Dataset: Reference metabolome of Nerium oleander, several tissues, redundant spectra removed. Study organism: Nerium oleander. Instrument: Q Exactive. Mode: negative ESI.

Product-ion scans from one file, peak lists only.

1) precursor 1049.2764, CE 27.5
85.0294 42
161.0242 73
191.0560 999
353.0875 218

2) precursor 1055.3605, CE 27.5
151.0035 92
178.9983 42
243.0296 89
255.0297 260
271.0246 537
300.0273 999
301.0349 279
505.0987 740

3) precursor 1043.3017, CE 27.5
85.0293 74
93.0343 40
187.0762 137
191.0559 999
227.0348 69
255.0297 98
257.0817 122
284.0323 116
285.0401 159
449.1453 86
593.1503 184

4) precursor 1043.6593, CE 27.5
191.0560 52
441.3378 99
457.3323 41
473.3280 43
485.3272 75
503.3379 999
504.3411 82
539.3156 125

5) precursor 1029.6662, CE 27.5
419.2958 40
455.3167 476
465.3008 208
483.3115 295
485.3270 999
543.3325 975

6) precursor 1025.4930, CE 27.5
71.0138 42
89.0245 42
96.9928 45
101.0246 45
109.0660 136
141.0169 999
207.1024 259
225.1125 154
229.0842 123
247.0948 348
277.2174 154
397.1350 161
419.1162 103
437.1269 80
605.2477 90
883.4681 298

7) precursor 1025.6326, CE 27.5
71.0502 30
379.3009 83
389.2863 26
391.3014 81
393.2810 25
397.3112 33
409.3111 89
441.2997 39
483.3112 300
501.3221 620
1025.6324 999

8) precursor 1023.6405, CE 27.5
209.1183 587
227.1284 71
235.0820 47
253.0928 69
277.2170 935
299.2015 999

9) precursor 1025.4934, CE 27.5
71.0137 45
89.0244 48
92.1006 43
101.0242 55
141.0168 999
163.1121 51
207.1028 305
219.0998 53
225.1125 149
229.0838 94
247.0945 279
277.2171 137
397.1324 95
437.1251 53
605.2449 49
883.4768 227

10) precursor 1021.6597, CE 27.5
191.0562 52
421.3132 55
441.3375 83
457.3326 64
473.3268 44
485.3262 102
503.3378 999
504.3417 112
517.3112 95

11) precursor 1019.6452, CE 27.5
451.2850 40
473.3267 86
499.3068 156
501.3219 44
519.3324 999

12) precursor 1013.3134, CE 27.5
151.0036 107
243.0298 85
255.0298 242
271.0247 477
300.0275 999
301.0348 290
463.0880 42
505.0989 692
